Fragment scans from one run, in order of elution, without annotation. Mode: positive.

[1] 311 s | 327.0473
Peak & Peak m/z & relative abundance \\
1 & 103.0552 & 60 \\
2 & 105.0692 & 43 \\
3 & 107.0485 & 95 \\
4 & 115.0575 & 40 \\
5 & 131.0476 & 49 \\
6 & 135.0812 & 39 \\
7 & 161.0946 & 33 \\
8 & 163.0751 & 100 \\
9 & 164.0825 & 54 \\
10 & 175.0720 & 31 \\

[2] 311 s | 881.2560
Peak & Peak m/z & relative abundance \\
1 & 250.8908 & 11 \\
2 & 275.9106 & 10 \\
3 & 314.2990 & 11 \\
4 & 367.1559 & 29 \\
5 & 368.1477 & 13 \\
6 & 494.9622 & 11 \\
7 & 537.3942 & 100 \\
8 & 538.3917 & 49 \\
9 & 539.3880 & 18 \\
10 & 540.2773 & 11 \\

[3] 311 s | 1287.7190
Peak & Peak m/z & relative abundance \\
1 & 116.0542 & 9 \\
2 & 122.9261 & 12 \\
3 & 151.9607 & 12 \\
4 & 247.0970 & 10 \\
5 & 270.7512 & 12 \\
6 & 367.1505 & 100 \\
7 & 368.1491 & 21 \\
8 & 368.1542 & 25 \\
9 & 369.1500 & 15 \\
10 & 540.0831 & 10 \\

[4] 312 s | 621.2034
Peak & Peak m/z & relative abundance \\
1 & 139.0690 & 68 \\
2 & 166.9709 & 79 \\
3 & 174.8937 & 87 \\
4 & 237.8435 & 75 \\
5 & 267.0275 & 79 \\
6 & 276.1552 & 73 \\
7 & 351.1625 & 100 \\
8 & 448.3090 & 92 \\
9 & 577.3126 & 71 \\
10 & 619.3948 & 100 \\

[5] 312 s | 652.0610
Peak & Peak m/z & relative abundance \\
1 & 178.9093 & 39 \\
2 & 187.0609 & 46 \\
3 & 201.0910 & 48 \\
4 & 241.0371 & 40 \\
5 & 241.9309 & 46 \\
6 & 308.1200 & 100 \\
7 & 367.1472 & 56 \\
8 & 463.8521 & 42 \\
9 & 476.0621 & 39 \\
10 & 477.1613 & 40 \\

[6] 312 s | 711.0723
Peak & Peak m/z & relative abundance \\
1 & 186.0639 & 14 \\
2 & 187.0675 & 4 \\
3 & 367.1519 & 100 \\
4 & 368.1533 & 24 \\

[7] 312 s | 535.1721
Peak & Peak m/z & relative abundance \\
1 & 132.0780 & 11 \\
2 & 135.0792 & 100 \\
3 & 152.1034 & 28 \\
4 & 161.1324 & 15 \\
5 & 164.1054 & 39 \\
6 & 178.0824 & 11 \\
7 & 189.0534 & 11 \\
8 & 203.1468 & 20 \\
9 & 354.2433 & 21 \\
10 & 517.3447 & 19 \\

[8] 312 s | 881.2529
Peak & Peak m/z & relative abundance \\
1 & 297.8621 & 9 \\
2 & 300.9719 & 9 \\
3 & 367.1502 & 16 \\
4 & 377.1711 & 10 \\
5 & 409.8260 & 9 \\
6 & 537.3951 & 100 \\
7 & 537.5179 & 9 \\
8 & 538.3973 & 35 \\
9 & 539.3952 & 14 \\
10 & 581.9990 & 11 \\

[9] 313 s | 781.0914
Peak & Peak m/z & relative abundance \\
1 & 160.1447 & 28 \\
2 & 221.1282 & 13 \\
3 & 301.9602 & 16 \\
4 & 339.1679 & 14 \\
5 & 351.2483 & 21 \\
6 & 437.1897 & 100 \\
7 & 437.2614 & 14 \\
8 & 438.1826 & 21 \\
9 & 439.2106 & 21 \\
10 & 684.0742 & 16 \\

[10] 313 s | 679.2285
Peak & Peak m/z & relative abundance \\
1 & 201.8877 & 67 \\
2 & 278.1400 & 71 \\
3 & 281.7864 & 91 \\
4 & 337.1090 & 100 \\
5 & 338.1424 & 81 \\
6 & 367.1493 & 88 \\
7 & 405.2057 & 78 \\
8 & 573.1121 & 84 \\
9 & 596.8132 & 72 \\
10 & 662.9084 & 74 \\

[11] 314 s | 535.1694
Peak & Peak m/z & relative abundance \\
1 & 107.9692 & 21 \\
2 & 135.0792 & 100 \\
3 & 136.0851 & 23 \\
4 & 152.1044 & 18 \\
5 & 161.1310 & 20 \\
6 & 164.1075 & 33 \\
7 & 165.1087 & 24 \\
8 & 186.0624 & 21 \\
9 & 354.2302 & 16 \\
10 & 384.2560 & 16 \\

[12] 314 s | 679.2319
Peak & Peak m/z & relative abundance \\
1 & 285.9008 & 36 \\
2 & 337.1014 & 100 \\
3 & 340.0704 & 31 \\
4 & 367.1696 & 30 \\
5 & 416.8873 & 34 \\
6 & 454.0715 & 34 \\
7 & 472.7896 & 33 \\
8 & 483.0227 & 32 \\
9 & 500.9806 & 41 \\
10 & 659.5107 & 33 \\

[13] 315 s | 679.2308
Peak & Peak m/z & relative abundance \\
1 & 119.0841 & 81 \\
2 & 124.1141 & 69 \\
3 & 165.0734 & 84 \\
4 & 271.7054 & 100 \\
5 & 333.6816 & 97 \\
6 & 351.9947 & 88 \\
7 & 399.2467 & 81 \\
8 & 534.7961 & 71 \\
9 & 581.1261 & 76 \\
10 & 644.3778 & 83 \\

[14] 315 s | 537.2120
Peak & Peak m/z & relative abundance \\
1 & 135.0818 & 100 \\
2 & 143.0949 & 57 \\
3 & 149.0553 & 53 \\
4 & 161.1286 & 58 \\
5 & 239.1624 & 57 \\
6 & 262.0331 & 52 \\
7 & 304.0774 & 54 \\
8 & 367.1544 & 53 \\
9 & 392.8304 & 67 \\
10 & 535.3590 & 53 \\

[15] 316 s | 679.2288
Peak & Peak m/z & relative abundance \\
1 & 290.2214 & 89 \\
2 & 337.2395 & 63 \\
3 & 447.2105 & 68 \\
4 & 479.0421 & 69 \\
5 & 509.8850 & 63 \\
6 & 562.0085 & 65 \\
7 & 565.1080 & 100 \\
8 & 583.9075 & 86 \\
9 & 624.8550 & 85 \\
10 & 635.4868 & 76 \\

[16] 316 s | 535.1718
Peak & Peak m/z & relative abundance \\
1 & 105.0705 & 14 \\
2 & 119.0820 & 7 \\
3 & 135.0801 & 100 \\
4 & 136.0846 & 16 \\
5 & 152.1060 & 18 \\
6 & 164.1066 & 59 \\
7 & 203.1429 & 13 \\
8 & 354.2436 & 20 \\
9 & 517.3358 & 9 \\
10 & 518.3441 & 12 \\

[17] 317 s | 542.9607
Peak & Peak m/z & relative abundance \\
1 & 123.9435 & 85 \\
2 & 126.0484 & 100 \\
3 & 153.0029 & 83 \\
4 & 155.0531 & 87 \\
5 & 165.1118 & 94 \\
6 & 201.1167 & 93 \\
7 & 203.0860 & 93 \\
8 & 245.0338 & 85 \\
9 & 433.2095 & 89 \\
10 & 445.9866 & 85 \\

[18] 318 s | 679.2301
Peak & Peak m/z & relative abundance \\
1 & 123.9301 & 94 \\
2 & 233.1069 & 94 \\
3 & 283.0442 & 84 \\
4 & 344.1894 & 88 \\
5 & 443.8536 & 92 \\
6 & 447.9639 & 94 \\
7 & 451.3359 & 88 \\
8 & 545.3925 & 100 \\
9 & 610.6478 & 92 \\
10 & 675.3315 & 90 \\

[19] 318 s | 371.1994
Peak & Peak m/z & relative abundance \\
1 & 184.8410 & 10 \\
2 & 200.9416 & 9 \\
3 & 222.9076 & 8 \\
4 & 224.9507 & 11 \\
5 & 238.1108 & 10 \\
6 & 250.9036 & 9 \\
7 & 252.0303 & 8 \\
8 & 256.0176 & 9 \\
9 & 268.2605 & 100 \\
10 & 269.2716 & 17 \\

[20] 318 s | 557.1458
Peak & Peak m/z & relative abundance \\
1 & 195.0801 & 100 \\
2 & 248.8963 & 100 \\
3 & 305.8951 & 88 \\
4 & 411.9928 & 63 \\
5 & 441.2619 & 79 \\
6 & 464.2941 & 85 \\
7 & 488.2023 & 63 \\
8 & 539.3151 & 75 \\
9 & 540.3240 & 75 \\
10 & 540.3703 & 69 \\

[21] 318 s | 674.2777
Peak & Peak m/z & relative abundance \\
1 & 175.0360 & 75 \\
2 & 175.1308 & 66 \\
3 & 221.9133 & 64 \\
4 & 243.1555 & 91 \\
5 & 361.9861 & 64 \\
6 & 450.8540 & 83 \\
7 & 459.0129 & 100 \\
8 & 468.1531 & 70 \\
9 & 504.3137 & 64 \\
10 & 578.5618 & 75 \\

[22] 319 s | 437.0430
Peak & Peak m/z & relative abundance \\
1 & 174.0945 & 73 \\
2 & 189.0288 & 93 \\
3 & 191.0618 & 76 \\
4 & 215.0998 & 93 \\
5 & 239.0945 & 100 \\
6 & 303.1236 & 91 \\
7 & 342.0661 & 80 \\
8 & 349.1738 & 76 \\
9 & 373.3543 & 75 \\
10 & 420.3239 & 75 \\

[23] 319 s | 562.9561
Peak & Peak m/z & relative abundance \\
1 & 107.9650 & 20 \\
2 & 178.1196 & 23 \\
3 & 189.0014 & 21 \\
4 & 233.9919 & 21 \\
5 & 237.0064 & 20 \\
6 & 246.0190 & 20 \\
7 & 275.0250 & 63 \\
8 & 276.0303 & 100 \\
9 & 277.0345 & 26 \\
10 & 408.8758 & 22 \\

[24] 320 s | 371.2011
Peak & Peak m/z & relative abundance \\
1 & 95.0849 & 39 \\
2 & 130.9301 & 39 \\
3 & 168.1122 & 40 \\
4 & 203.0598 & 38 \\
5 & 211.1975 & 41 \\
6 & 268.2590 & 100 \\
7 & 269.2625 & 39 \\
8 & 329.1086 & 41 \\
9 & 329.2245 & 45 \\
10 & 342.0661 & 54 \\

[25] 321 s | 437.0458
Peak & Peak m/z & relative abundance \\
1 & 116.9566 & 93 \\
2 & 125.0583 & 89 \\
3 & 129.0649 & 87 \\
4 & 133.0682 & 89 \\
5 & 141.0808 & 90 \\
6 & 204.9622 & 100 \\
7 & 221.0338 & 89 \\
8 & 233.1131 & 82 \\
9 & 304.1194 & 84 \\
10 & 315.1398 & 90 \\

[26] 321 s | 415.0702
Peak & Peak m/z & relative abundance \\
1 & 107.0848 & 30 \\
2 & 119.0870 & 100 \\
3 & 120.0900 & 30 \\
4 & 133.1013 & 25 \\
5 & 135.0812 & 33 \\
6 & 161.0989 & 21 \\
7 & 185.0951 & 19 \\
8 & 254.1664 & 20 \\
9 & 269.1896 & 41 \\
10 & 297.1837 & 26 \\

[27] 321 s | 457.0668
Peak & Peak m/z & relative abundance \\
1 & 157.0646 & 83 \\
2 & 167.0856 & 57 \\
3 & 172.0825 & 68 \\
4 & 173.0944 & 61 \\
5 & 183.0812 & 71 \\
6 & 195.0813 & 58 \\
7 & 199.1514 & 60 \\
8 & 223.1116 & 65 \\
9 & 266.1594 & 100 \\
10 & 341.1631 & 81 \\

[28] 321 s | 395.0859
Peak & Peak m/z & relative abundance \\
1 & 140.8728 & 62 \\
2 & 145.1003 & 56 \\
3 & 159.1114 & 55 \\
4 & 168.0891 & 100 \\
5 & 169.1047 & 55 \\
6 & 184.9305 & 55 \\
7 & 187.1075 & 54 \\
8 & 229.1644 & 72 \\
9 & 236.1617 & 54 \\
10 & 265.1190 & 69 \\

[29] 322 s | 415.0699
Peak & Peak m/z & relative abundance \\
1 & 105.0714 & 13 \\
2 & 107.0857 & 29 \\
3 & 119.0850 & 100 \\
4 & 120.0894 & 15 \\
5 & 135.0789 & 13 \\
6 & 169.0979 & 19 \\
7 & 183.1143 & 13 \\
8 & 187.1484 & 12 \\
9 & 269.1900 & 37 \\
10 & 297.1876 & 13 \\

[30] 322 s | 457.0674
Peak & Peak m/z & relative abundance \\
1 & 105.0710 & 68 \\
2 & 129.0763 & 67 \\
3 & 141.0667 & 69 \\
4 & 157.0993 & 70 \\
5 & 161.0587 & 87 \\
6 & 171.0755 & 73 \\
7 & 183.0856 & 70 \\
8 & 209.0945 & 83 \\
9 & 249.1302 & 81 \\
10 & 266.1629 & 100 \\

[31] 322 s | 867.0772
Peak & Peak m/z & relative abundance \\
1 & 355.3302 & 4 \\
2 & 415.2192 & 4 \\
3 & 453.1662 & 100 \\
4 & 453.9150 & 4 \\
5 & 454.1685 & 43 \\
6 & 455.1627 & 18 \\
7 & 456.1566 & 10 \\

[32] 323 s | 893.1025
Peak & Peak m/z & relative abundance \\
1 & 107.9631 & 9 \\
2 & 252.1886 & 9 \\
3 & 300.1096 & 11 \\
4 & 325.0744 & 10 \\
5 & 435.2339 & 10 \\
6 & 437.1927 & 100 \\
7 & 437.2466 & 12 \\
8 & 438.1985 & 27 \\
9 & 439.2038 & 14 \\
10 & 444.9575 & 8 \\

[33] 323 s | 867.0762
Peak & Peak m/z & relative abundance \\
1 & 107.9711 & 6 \\
2 & 228.1288 & 5 \\
3 & 301.1480 & 5 \\
4 & 323.8657 & 5 \\
5 & 337.3011 & 5 \\
6 & 453.1647 & 100 \\
7 & 454.1715 & 14 \\
8 & 455.1653 & 15 \\
9 & 479.2025 & 6 \\
10 & 565.1271 & 6 \\

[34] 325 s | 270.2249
Peak & Peak m/z & relative abundance \\
1 & 158.1919 & 100 \\
2 & 174.9832 & 25 \\
3 & 228.0807 & 35 \\
4 & 268.2191 & 35 \\

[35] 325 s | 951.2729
Peak & Peak m/z & relative abundance \\
1 & 123.0387 & 32 \\
2 & 132.9922 & 37 \\
3 & 217.9286 & 33 \\
4 & 329.2244 & 32 \\
5 & 352.0357 & 37 \\
6 & 437.1935 & 100 \\
7 & 537.3759 & 59 \\
8 & 538.1284 & 41 \\
9 & 615.8223 & 32 \\
10 & 699.9586 & 32 \\

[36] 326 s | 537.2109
Peak & Peak m/z & relative abundance \\
1 & 133.0660 & 29 \\
2 & 135.0819 & 93 \\
3 & 161.1364 & 46 \\
4 & 163.9937 & 27 \\
5 & 166.1083 & 25 \\
6 & 177.0484 & 25 \\
7 & 220.1560 & 26 \\
8 & 350.0713 & 25 \\
9 & 369.2170 & 29 \\
10 & 535.3470 & 100 \\

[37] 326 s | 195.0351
Peak & Peak m/z & relative abundance \\
1 & 95.0560 & 28 \\
2 & 96.9201 & 31 \\
3 & 119.0169 & 25 \\
4 & 120.9988 & 17 \\
5 & 121.0278 & 100 \\
6 & 149.0506 & 28 \\
7 & 149.1016 & 12 \\
8 & 156.9599 & 28 \\
9 & 174.9739 & 27 \\

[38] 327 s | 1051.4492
Peak & Peak m/z & relative abundance \\
1 & 261.1289 & 15 \\
2 & 288.9143 & 14 \\
3 & 333.3294 & 13 \\
4 & 344.1017 & 13 \\
5 & 429.1020 & 16 \\
6 & 465.0498 & 12 \\
7 & 537.3896 & 100 \\
8 & 538.3971 & 56 \\
9 & 539.3783 & 23 \\
10 & 745.1667 & 13 \\

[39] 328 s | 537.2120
Peak & Peak m/z & relative abundance \\
1 & 102.8974 & 54 \\
2 & 135.0826 & 100 \\
3 & 246.0412 & 50 \\
4 & 288.1671 & 54 \\
5 & 340.6913 & 43 \\
6 & 341.0147 & 45 \\
7 & 354.2296 & 43 \\
8 & 369.2080 & 42 \\
9 & 402.2072 & 51 \\
10 & 479.5739 & 45 \\

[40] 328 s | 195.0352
Peak & Peak m/z & relative abundance \\
1 & 95.0481 & 28 \\
2 & 121.0304 & 100 \\
3 & 122.0343 & 23 \\
4 & 122.9793 & 14 \\
5 & 139.0458 & 39 \\
6 & 149.0640 & 62 \\
7 & 155.0383 & 27 \\
8 & 156.9823 & 36 \\
9 & 174.9677 & 20 \\
10 & 193.1061 & 28 \\

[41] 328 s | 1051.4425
Peak & Peak m/z & relative abundance \\
1 & 129.0560 & 8 \\
2 & 368.1775 & 8 \\
3 & 537.3247 & 9 \\
4 & 537.3931 & 100 \\
5 & 538.3971 & 24 \\
6 & 539.3840 & 21 \\
7 & 540.4008 & 11 \\
8 & 675.8030 & 8 \\
9 & 702.6216 & 10 \\
10 & 884.4604 & 11 \\

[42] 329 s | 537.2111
Peak & Peak m/z & relative abundance \\
1 & 119.0363 & 79 \\
2 & 135.0782 & 81 \\
3 & 152.1179 & 77 \\
4 & 164.1099 & 94 \\
5 & 190.1689 & 81 \\
6 & 198.8790 & 77 \\
7 & 318.1429 & 83 \\
8 & 340.9960 & 96 \\
9 & 359.2763 & 83 \\
10 & 535.3301 & 100 \\

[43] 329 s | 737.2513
Peak & Peak m/z & relative abundance \\
1 & 117.0901 & 72 \\
2 & 180.8102 & 79 \\
3 & 216.0965 & 86 \\
4 & 404.8336 & 72 \\
5 & 431.7483 & 72 \\
6 & 436.5213 & 93 \\
7 & 438.1987 & 97 \\
8 & 619.2208 & 100 \\
9 & 656.0603 & 75 \\
10 & 666.7990 & 72 \\

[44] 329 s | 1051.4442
Peak & Peak m/z & relative abundance \\
1 & 107.9650 & 13 \\
2 & 128.9632 & 13 \\
3 & 354.8836 & 13 \\
4 & 481.0303 & 15 \\
5 & 537.3923 & 100 \\
6 & 538.3990 & 49 \\
7 & 538.4446 & 19 \\
8 & 539.4048 & 26 \\
9 & 564.0295 & 13 \\
10 & 905.2375 & 16 \\

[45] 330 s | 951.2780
Peak & Peak m/z & relative abundance \\
1 & 211.2063 & 26 \\
2 & 226.9492 & 24 \\
3 & 278.1070 & 26 \\
4 & 310.8756 & 22 \\
5 & 409.1136 & 24 \\
6 & 437.1918 & 98 \\
7 & 530.4555 & 24 \\
8 & 537.3898 & 100 \\
9 & 538.4170 & 43 \\
10 & 540.4075 & 30 \\

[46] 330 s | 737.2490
Peak & Peak m/z & relative abundance \\
1 & 158.9607 & 91 \\
2 & 402.8576 & 85 \\
3 & 423.9675 & 95 \\
4 & 437.1999 & 84 \\
5 & 549.6909 & 85 \\
6 & 549.7283 & 82 \\
7 & 566.1725 & 100 \\
8 & 695.7425 & 84 \\
9 & 699.0958 & 84 \\
10 & 722.6718 & 82 \\

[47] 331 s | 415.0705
Peak & Peak m/z & relative abundance \\
1 & 107.0908 & 28 \\
2 & 119.0854 & 100 \\
3 & 120.0874 & 27 \\
4 & 133.0622 & 58 \\
5 & 134.0641 & 21 \\
6 & 155.0877 & 25 \\
7 & 157.0968 & 20 \\
8 & 242.9227 & 22 \\
9 & 254.9868 & 23 \\
10 & 316.8590 & 19 \\

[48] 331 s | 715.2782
Peak & Peak m/z & relative abundance \\
1 & 117.0907 & 100 \\
2 & 150.9785 & 51 \\
3 & 201.9698 & 49 \\
4 & 300.0647 & 60 \\
5 & 303.1236 & 49 \\
6 & 390.9626 & 43 \\
7 & 437.1992 & 54 \\
8 & 459.0939 & 44 \\
9 & 548.8886 & 42 \\
10 & 582.2106 & 43 \\

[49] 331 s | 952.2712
Peak & Peak m/z & relative abundance \\
1 & 205.0276 & 10 \\
2 & 387.1508 & 10 \\
3 & 437.1915 & 100 \\
4 & 438.1963 & 34 \\
5 & 439.1895 & 15 \\
6 & 440.2090 & 10 \\
7 & 537.1735 & 13 \\
8 & 537.4009 & 18 \\
9 & 538.3840 & 17 \\
10 & 739.8129 & 10 \\

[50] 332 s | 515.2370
Peak & Peak m/z & relative abundance \\
1 & 104.9969 & 100 \\
2 & 143.0149 & 98 \\
3 & 173.0930 & 54 \\
4 & 190.9273 & 51 \\
5 & 262.7425 & 46 \\
6 & 280.9555 & 43 \\
7 & 295.7949 & 68 \\
8 & 301.0034 & 44 \\
9 & 322.0492 & 47 \\
10 & 369.0523 & 44 \\

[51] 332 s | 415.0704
Peak & Peak m/z & relative abundance \\
1 & 104.0594 & 18 \\
2 & 107.0876 & 52 \\
3 & 117.0701 & 15 \\
4 & 117.0901 & 18 \\
5 & 119.0856 & 100 \\
6 & 120.0887 & 49 \\
7 & 135.0800 & 15 \\
8 & 152.1106 & 16 \\
9 & 157.0994 & 16 \\
10 & 166.1620 & 22 \\

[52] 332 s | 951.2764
Peak & Peak m/z & relative abundance \\
1 & 285.9414 & 8 \\
2 & 371.0892 & 8 \\
3 & 398.6823 & 7 \\
4 & 437.1922 & 100 \\
5 & 438.1970 & 42 \\
6 & 439.1957 & 12 \\
7 & 441.1693 & 10 \\
8 & 537.3952 & 18 \\
9 & 538.3937 & 9 \\
10 & 663.7192 & 7 \\

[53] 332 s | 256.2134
Peak & Peak m/z & relative abundance \\
1 & 133.0682 & 100 \\
2 & 140.8256 & 19 \\
3 & 143.0354 & 72 \\
4 & 163.0367 & 91 \\
5 & 163.9324 & 94 \\
6 & 170.0845 & 77 \\
7 & 192.0647 & 70 \\
8 & 227.0602 & 11 \\

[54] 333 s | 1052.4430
Peak & Peak m/z & relative abundance \\
1 & 105.0709 & 15 \\
2 & 171.2180 & 16 \\
3 & 251.1781 & 20 \\
4 & 301.2141 & 17 \\
5 & 366.9296 & 15 \\
6 & 399.3860 & 16 \\
7 & 537.3951 & 100 \\
8 & 538.3973 & 37 \\
9 & 539.3923 & 20 \\
10 & 743.7433 & 15 \\

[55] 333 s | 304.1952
Peak & Peak m/z & relative abundance \\
1 & 124.8959 & 29 \\
2 & 133.1050 & 34 \\
3 & 167.1024 & 27 \\
4 & 196.8411 & 28 \\
5 & 203.9037 & 28 \\
6 & 212.1737 & 34 \\
7 & 212.2355 & 100 \\
8 & 213.2448 & 26 \\
9 & 254.1012 & 33 \\
10 & 258.1304 & 30 \\

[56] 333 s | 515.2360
Peak & Peak m/z & relative abundance \\
1 & 121.0623 & 22 \\
2 & 133.0958 & 21 \\
3 & 143.0151 & 100 \\
4 & 145.0659 & 21 \\
5 & 211.9331 & 21 \\
6 & 263.0524 & 20 \\
7 & 312.1651 & 25 \\
8 & 322.0494 & 24 \\
9 & 396.2582 & 20 \\
10 & 401.2175 & 23 \\

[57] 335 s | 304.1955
Peak & Peak m/z & relative abundance \\
1 & 128.0584 & 39 \\
2 & 176.9291 & 39 \\
3 & 184.9760 & 30 \\
4 & 200.9219 & 47 \\
5 & 212.1561 & 58 \\
6 & 212.2345 & 100 \\
7 & 213.2417 & 41 \\
8 & 233.1191 & 36 \\
9 & 238.8916 & 37 \\
10 & 301.7115 & 19 \\

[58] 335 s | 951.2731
Peak & Peak m/z & relative abundance \\
1 & 232.7971 & 29 \\
2 & 289.0358 & 25 \\
3 & 355.1124 & 29 \\
4 & 391.1753 & 24 \\
5 & 437.1923 & 74 \\
6 & 438.1968 & 43 \\
7 & 537.3904 & 100 \\
8 & 538.3898 & 41 \\
9 & 694.5149 & 25 \\
10 & 860.1714 & 29 \\

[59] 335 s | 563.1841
Peak & Peak m/z & relative abundance \\
1 & 135.0129 & 66 \\
2 & 203.0348 & 74 \\
3 & 259.0006 & 60 \\
4 & 337.0983 & 81 \\
5 & 360.9532 & 100 \\
6 & 407.8827 & 81 \\
7 & 414.8296 & 70 \\
8 & 455.1537 & 83 \\
9 & 516.5894 & 72 \\
10 & 559.1291 & 79 \\

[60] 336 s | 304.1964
Peak & Peak m/z & relative abundance \\
1 & 121.9813 & 18 \\
2 & 134.0917 & 26 \\
3 & 137.9751 & 24 \\
4 & 184.9546 & 17 \\
5 & 185.0440 & 15 \\
6 & 212.2382 & 100 \\
7 & 213.2386 & 19 \\
8 & 275.0188 & 18 \\

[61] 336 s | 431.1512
Peak & Peak m/z & relative abundance \\
1 & 133.0652 & 90 \\
2 & 135.0059 & 82 \\
3 & 136.9204 & 66 \\
4 & 174.1470 & 66 \\
5 & 206.1719 & 96 \\
6 & 274.1349 & 70 \\
7 & 302.8844 & 72 \\
8 & 320.9961 & 100 \\
9 & 385.0857 & 82 \\
10 & 429.3032 & 74 \\

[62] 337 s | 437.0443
Peak & Peak m/z & relative abundance \\
1 & 128.0808 & 64 \\
2 & 133.0666 & 100 \\
3 & 187.0229 & 49 \\
4 & 207.9647 & 53 \\
5 & 223.1899 & 65 \\
6 & 245.1145 & 53 \\
7 & 277.1650 & 71 \\
8 & 277.9508 & 59 \\
9 & 286.1060 & 64 \\
10 & 303.1091 & 54 \\

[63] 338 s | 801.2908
Peak & Peak m/z & relative abundance \\
1 & 134.9388 & 10 \\
2 & 157.0418 & 8 \\
3 & 175.0412 & 7 \\
4 & 308.9098 & 7 \\
5 & 481.0124 & 7 \\
6 & 537.3926 & 100 \\
7 & 538.3974 & 25 \\
8 & 539.3990 & 18 \\
9 & 737.5137 & 6 \\
10 & 753.3915 & 6 \\

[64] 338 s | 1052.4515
Peak & Peak m/z & relative abundance \\
1 & 224.9178 & 13 \\
2 & 407.2395 & 8 \\
3 & 537.3945 & 100 \\
4 & 537.4493 & 14 \\
5 & 538.0638 & 8 \\
6 & 538.1747 & 10 \\
7 & 538.3970 & 52 \\
8 & 539.3912 & 12 \\
9 & 683.8452 & 8 \\
10 & 802.9136 & 10 \\

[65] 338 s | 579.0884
Peak & Peak m/z & relative abundance \\
1 & 102.9699 & 21 \\
2 & 120.0612 & 29 \\
3 & 135.0787 & 100 \\
4 & 136.9554 & 25 \\
5 & 281.9435 & 22 \\
6 & 313.1780 & 20 \\
7 & 411.1471 & 20 \\
8 & 428.1837 & 52 \\
9 & 436.9702 & 21 \\
10 & 438.2025 & 23 \\

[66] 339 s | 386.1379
Peak & Peak m/z & relative abundance \\
1 & 105.0683 & 59 \\
2 & 119.0886 & 20 \\
3 & 121.0996 & 25 \\
4 & 133.1046 & 36 \\
5 & 135.0804 & 100 \\
6 & 136.0862 & 16 \\
7 & 152.1080 & 37 \\
8 & 161.1314 & 29 \\
9 & 179.0935 & 18 \\
10 & 369.2707 & 20 \\

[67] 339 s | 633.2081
Peak & Peak m/z & relative abundance \\
1 & 97.9870 & 49 \\
2 & 133.0890 & 55 \\
3 & 135.0803 & 94 \\
4 & 136.0836 & 100 \\
5 & 150.0656 & 55 \\
6 & 164.1065 & 50 \\
7 & 175.1522 & 57 \\
8 & 403.7257 & 64 \\
9 & 422.8584 & 52 \\
10 & 453.2414 & 51 \\

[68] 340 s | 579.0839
Peak & Peak m/z & relative abundance \\
1 & 135.0807 & 100 \\
2 & 171.9404 & 43 \\
3 & 179.0695 & 50 \\
4 & 225.0735 & 49 \\
5 & 242.9529 & 47 \\
6 & 311.2411 & 60 \\
7 & 347.8927 & 43 \\
8 & 402.2274 & 44 \\
9 & 409.1384 & 50 \\
10 & 558.1797 & 40 \\

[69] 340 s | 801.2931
Peak & Peak m/z & relative abundance \\
1 & 243.9386 & 36 \\
2 & 291.1990 & 36 \\
3 & 409.2430 & 35 \\
4 & 453.1821 & 44 \\
5 & 507.2150 & 42 \\
6 & 537.3949 & 100 \\
7 & 538.3826 & 35 \\
8 & 538.4097 & 69 \\
9 & 539.3981 & 43 \\
10 & 599.1605 & 35 \\

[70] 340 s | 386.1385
Peak & Peak m/z & relative abundance \\
1 & 103.0537 & 14 \\
2 & 105.0697 & 30 \\
3 & 107.0847 & 16 \\
4 & 135.0810 & 100 \\
5 & 136.0851 & 12 \\
6 & 147.1171 & 14 \\
7 & 152.1090 & 19 \\
8 & 161.1317 & 19 \\
9 & 184.1280 & 14 \\
10 & 190.1251 & 14 \\

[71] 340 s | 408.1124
Peak & Peak m/z & relative abundance \\
1 & 101.9449 & 77 \\
2 & 132.9813 & 98 \\
3 & 203.1064 & 68 \\
4 & 206.9937 & 75 \\
5 & 216.0913 & 81 \\
6 & 236.1733 & 100 \\
7 & 255.0513 & 60 \\
8 & 282.2120 & 81 \\
9 & 346.8361 & 66 \\
10 & 390.2363 & 66 \\

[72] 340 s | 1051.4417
Peak & Peak m/z & relative abundance \\
1 & 305.9170 & 6 \\
2 & 315.0983 & 6 \\
3 & 369.2025 & 6 \\
4 & 373.2480 & 7 \\
5 & 531.9709 & 8 \\
6 & 537.3942 & 100 \\
7 & 538.3974 & 39 \\
8 & 539.3901 & 16 \\
9 & 540.3972 & 8 \\
10 & 785.8195 & 7 \\

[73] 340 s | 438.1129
Peak & Peak m/z & relative abundance \\
1 & 211.9597 & 79 \\
2 & 226.0453 & 73 \\
3 & 240.9856 & 69 \\
4 & 247.1012 & 85 \\
5 & 322.8542 & 60 \\
6 & 336.9919 & 65 \\
7 & 356.8408 & 83 \\
8 & 357.1868 & 85 \\
9 & 409.1672 & 100 \\
10 & 410.1743 & 81 \\

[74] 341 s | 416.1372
Peak & Peak m/z & relative abundance \\
1 & 107.1051 & 48 \\
2 & 119.0853 & 46 \\
3 & 131.0855 & 70 \\
4 & 135.0822 & 69 \\
5 & 145.1054 & 100 \\
6 & 152.1094 & 79 \\
7 & 159.0764 & 47 \\
8 & 179.0885 & 48 \\
9 & 187.1501 & 69 \\
10 & 366.2433 & 54 \\

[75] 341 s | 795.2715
Peak & Peak m/z & relative abundance \\
1 & 274.9538 & 63 \\
2 & 355.1360 & 64 \\
3 & 358.1541 & 62 \\
4 & 408.2534 & 86 \\
5 & 465.1537 & 64 \\
6 & 479.0215 & 56 \\
7 & 502.8282 & 62 \\
8 & 537.3973 & 100 \\
9 & 645.7192 & 63 \\
10 & 686.6352 & 56 \\

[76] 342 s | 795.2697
Peak & Peak m/z & relative abundance \\
1 & 216.9224 & 75 \\
2 & 283.2253 & 93 \\
3 & 320.8824 & 100 \\
4 & 343.1277 & 76 \\
5 & 345.1582 & 89 \\
6 & 397.1936 & 95 \\
7 & 473.8595 & 76 \\
8 & 504.7836 & 76 \\
9 & 528.7886 & 87 \\
10 & 674.0604 & 76 \\

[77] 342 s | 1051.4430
Peak & Peak m/z & relative abundance \\
1 & 114.0073 & 5 \\
2 & 156.0808 & 6 \\
3 & 369.2024 & 5 \\
4 & 536.4224 & 8 \\
5 & 537.3920 & 100 \\
6 & 538.3941 & 25 \\
7 & 539.3935 & 12 \\
8 & 539.4387 & 6 \\
9 & 540.3796 & 6 \\
10 & 653.5194 & 7 \\

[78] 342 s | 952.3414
Peak & Peak m/z & relative abundance \\
1 & 212.1823 & 44 \\
2 & 407.1879 & 41 \\
3 & 427.3185 & 41 \\
4 & 433.1060 & 47 \\
5 & 437.1899 & 100 \\
6 & 438.2518 & 77 \\
7 & 438.2627 & 70 \\
8 & 439.2596 & 63 \\
9 & 593.7792 & 50 \\
10 & 776.2950 & 42 \\

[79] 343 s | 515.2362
Peak & Peak m/z & relative abundance \\
1 & 115.0219 & 47 \\
2 & 143.0171 & 100 \\
3 & 144.0151 & 25 \\
4 & 145.0107 & 23 \\
5 & 233.0432 & 22 \\
6 & 287.1172 & 23 \\
7 & 292.0824 & 24 \\
8 & 311.1249 & 24 \\
9 & 355.1217 & 25 \\
10 & 370.9972 & 26 \\

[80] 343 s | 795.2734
Peak & Peak m/z & relative abundance \\
1 & 279.1270 & 59 \\
2 & 312.1262 & 59 \\
3 & 459.1753 & 61 \\
4 & 510.2491 & 69 \\
5 & 537.3887 & 100 \\
6 & 558.9693 & 61 \\
7 & 666.3471 & 94 \\
8 & 725.6501 & 70 \\
9 & 727.1091 & 78 \\
10 & 793.5186 & 63 \\

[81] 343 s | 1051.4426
Peak & Peak m/z & relative abundance \\
1 & 107.9671 & 5 \\
2 & 278.8856 & 6 \\
3 & 318.1856 & 6 \\
4 & 490.9374 & 7 \\
5 & 536.8049 & 6 \\
6 & 537.3914 & 100 \\
7 & 538.3992 & 59 \\
8 & 539.3905 & 13 \\
9 & 655.3726 & 6 \\
10 & 832.9445 & 5 \\

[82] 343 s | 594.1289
Peak & Peak m/z & relative abundance \\
1 & 100.9484 & 38 \\
2 & 135.0814 & 100 \\
3 & 136.0904 & 46 \\
4 & 150.0901 & 43 \\
5 & 189.1111 & 49 \\
6 & 270.1480 & 76 \\
7 & 271.1568 & 43 \\
8 & 295.1483 & 39 \\
9 & 343.1350 & 36 \\
10 & 576.4960 & 36 \\

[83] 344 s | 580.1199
Peak & Peak m/z & relative abundance \\
1 & 105.0730 & 34 \\
2 & 126.1266 & 28 \\
3 & 135.0806 & 100 \\
4 & 170.9421 & 30 \\
5 & 271.1480 & 30 \\
6 & 314.1584 & 28 \\
7 & 411.1331 & 29 \\
8 & 437.2054 & 38 \\
9 & 509.0718 & 26 \\
10 & 577.3792 & 28 \\

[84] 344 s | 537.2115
Peak & Peak m/z & relative abundance \\
1 & 105.0711 & 100 \\
2 & 184.9280 & 47 \\
3 & 209.8119 & 42 \\
4 & 301.9402 & 47 \\
5 & 320.0668 & 57 \\
6 & 342.9472 & 61 \\
7 & 369.2087 & 79 \\
8 & 477.2974 & 50 \\
9 & 491.3482 & 46 \\
10 & 505.6072 & 65 \\

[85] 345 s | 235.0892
Peak & Peak m/z & relative abundance \\
1 & 105.0689 & 100 \\
2 & 106.0740 & 26 \\
3 & 108.0542 & 28 \\
4 & 115.0504 & 29 \\
5 & 119.0866 & 46 \\
6 & 133.1004 & 44 \\
7 & 144.0944 & 28 \\
8 & 161.1325 & 69 \\
9 & 162.1350 & 46 \\
10 & 178.0324 & 27 \\

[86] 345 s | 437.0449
Peak & Peak m/z & relative abundance \\
1 & 177.0379 & 73 \\
2 & 201.2101 & 90 \\
3 & 216.9842 & 79 \\
4 & 259.0171 & 79 \\
5 & 309.8838 & 96 \\
6 & 314.2011 & 85 \\
7 & 361.2072 & 100 \\
8 & 364.9350 & 79 \\
9 & 387.1712 & 85 \\
10 & 435.1799 & 87 \\

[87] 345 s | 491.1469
Peak & Peak m/z & relative abundance \\
1 & 121.0689 & 11 \\
2 & 220.9778 & 10 \\
3 & 250.9104 & 11 \\
4 & 255.1351 & 26 \\
5 & 257.1510 & 100 \\
6 & 258.1497 & 17 \\
7 & 275.1577 & 10 \\
8 & 276.1594 & 11 \\
9 & 289.1479 & 11 \\
10 & 407.1642 & 10 \\

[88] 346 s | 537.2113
Peak & Peak m/z & relative abundance \\
1 & 135.0846 & 78 \\
2 & 165.0453 & 71 \\
3 & 166.1286 & 71 \\
4 & 276.0465 & 78 \\
5 & 293.1105 & 76 \\
6 & 301.1588 & 72 \\
7 & 382.8943 & 100 \\
8 & 385.0393 & 74 \\
9 & 532.0153 & 76 \\
10 & 535.3450 & 72 \\

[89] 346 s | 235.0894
Peak & Peak m/z & relative abundance \\
1 & 105.0697 & 100 \\
2 & 115.0561 & 24 \\
3 & 119.0875 & 30 \\
4 & 131.0822 & 26 \\
5 & 145.1048 & 32 \\
6 & 147.1186 & 32 \\
7 & 156.1006 & 24 \\
8 & 160.1181 & 30 \\
9 & 161.1361 & 35 \\
10 & 169.1021 & 28 \\

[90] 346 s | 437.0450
Peak & Peak m/z & relative abundance \\
1 & 100.9903 & 98 \\
2 & 131.0692 & 96 \\
3 & 164.9788 & 73 \\
4 & 173.0747 & 73 \\
5 & 174.0973 & 69 \\
6 & 301.1484 & 83 \\
7 & 310.9423 & 98 \\
8 & 348.3602 & 100 \\
9 & 410.1650 & 77 \\
10 & 435.2748 & 75 \\

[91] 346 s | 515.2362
Peak & Peak m/z & relative abundance \\
1 & 105.0709 & 55 \\
2 & 115.0194 & 49 \\
3 & 133.0314 & 50 \\
4 & 143.0160 & 100 \\
5 & 144.0178 & 78 \\
6 & 181.0616 & 54 \\
7 & 200.0765 & 45 \\
8 & 288.9919 & 48 \\
9 & 322.0420 & 44 \\
10 & 342.2027 & 43 \\

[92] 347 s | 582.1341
Peak & Peak m/z & relative abundance \\
1 & 135.0810 & 59 \\
2 & 150.0947 & 27 \\
3 & 179.1252 & 15 \\
4 & 193.1373 & 17 \\
5 & 211.0271 & 15 \\
6 & 270.1492 & 100 \\
7 & 271.1517 & 27 \\
8 & 313.1891 & 89 \\
9 & 314.1955 & 37 \\
10 & 394.1530 & 15 \\

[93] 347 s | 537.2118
Peak & Peak m/z & relative abundance \\
1 & 123.1206 & 76 \\
2 & 144.0202 & 100 \\
3 & 164.1160 & 75 \\
4 & 215.2665 & 76 \\
5 & 235.9967 & 84 \\
6 & 248.0903 & 91 \\
7 & 346.1499 & 76 \\
8 & 369.2016 & 75 \\
9 & 384.9575 & 82 \\
10 & 535.3693 & 84 \\

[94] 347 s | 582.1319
Peak & Peak m/z & relative abundance \\
1 & 120.0592 & 21 \\
2 & 135.0800 & 35 \\
3 & 150.0923 & 22 \\
4 & 190.9301 & 21 \\
5 & 270.1445 & 100 \\
6 & 271.1519 & 54 \\
7 & 283.8185 & 21 \\
8 & 297.0971 & 27 \\
9 & 313.1869 & 96 \\
10 & 431.1988 & 21 \\

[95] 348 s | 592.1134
Peak & Peak m/z & relative abundance \\
1 & 103.0529 & 14 \\
2 & 105.0689 & 26 \\
3 & 114.0562 & 13 \\
4 & 135.0805 & 100 \\
5 & 137.0791 & 12 \\
6 & 318.1645 & 13 \\
7 & 336.9327 & 15 \\
8 & 447.1307 & 12 \\
9 & 470.2610 & 21 \\
10 & 508.4840 & 13 \\

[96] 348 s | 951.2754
Peak & Peak m/z & relative abundance \\
1 & 236.9884 & 28 \\
2 & 358.0403 & 31 \\
3 & 388.8606 & 24 \\
4 & 437.1957 & 100 \\
5 & 527.8600 & 28 \\
6 & 537.3813 & 52 \\
7 & 538.4034 & 32 \\
8 & 539.4112 & 27 \\
9 & 624.1589 & 24 \\
10 & 876.2521 & 25 \\

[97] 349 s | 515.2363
Peak & Peak m/z & relative abundance \\
1 & 106.0056 & 34 \\
2 & 115.0200 & 79 \\
3 & 116.0203 & 36 \\
4 & 143.0180 & 100 \\
5 & 250.1737 & 35 \\
6 & 258.8733 & 34 \\
7 & 331.1388 & 39 \\
8 & 354.0153 & 44 \\
9 & 356.7956 & 32 \\
10 & 413.9638 & 53 \\

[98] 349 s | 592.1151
Peak & Peak m/z & relative abundance \\
1 & 105.0721 & 40 \\
2 & 120.0529 & 23 \\
3 & 135.0807 & 100 \\
4 & 180.1260 & 26 \\
5 & 185.0988 & 23 \\
6 & 250.0979 & 28 \\
7 & 307.3318 & 25 \\
8 & 309.1489 & 25 \\
9 & 392.6737 & 30 \\
10 & 560.3126 & 30 \\

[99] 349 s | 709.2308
Peak & Peak m/z & relative abundance \\
1 & 129.9894 & 61 \\
2 & 153.0526 & 75 \\
3 & 165.0611 & 62 \\
4 & 198.1029 & 70 \\
5 & 250.0979 & 57 \\
6 & 322.9042 & 56 \\
7 & 431.2038 & 56 \\
8 & 493.2476 & 61 \\
9 & 671.3260 & 72 \\
10 & 707.4438 & 100 \\

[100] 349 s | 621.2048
Peak & Peak m/z & relative abundance \\
1 & 153.0156 & 75 \\
2 & 203.1035 & 77 \\
3 & 205.0425 & 85 \\
4 & 240.9577 & 100 \\
5 & 242.9592 & 77 \\
6 & 302.0132 & 74 \\
7 & 487.1051 & 79 \\
8 & 537.3901 & 100 \\
9 & 573.1381 & 75 \\
10 & 578.3434 & 75 \\

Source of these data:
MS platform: maXis
Study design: A library of natural product phytochemical standards was analysed by LC-MS/MS to build spectral library entries. Each well holds a pooled mixture of compounds from one library plate row, with no biological comparison.
Method: Bruker maXis qTOF, C18, positive ESI, data-dependent MS/MS
Material: BELLADONNINE
Extract: methanol
Run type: standard
Project: Pretwick Phytochemical Library (NIH)
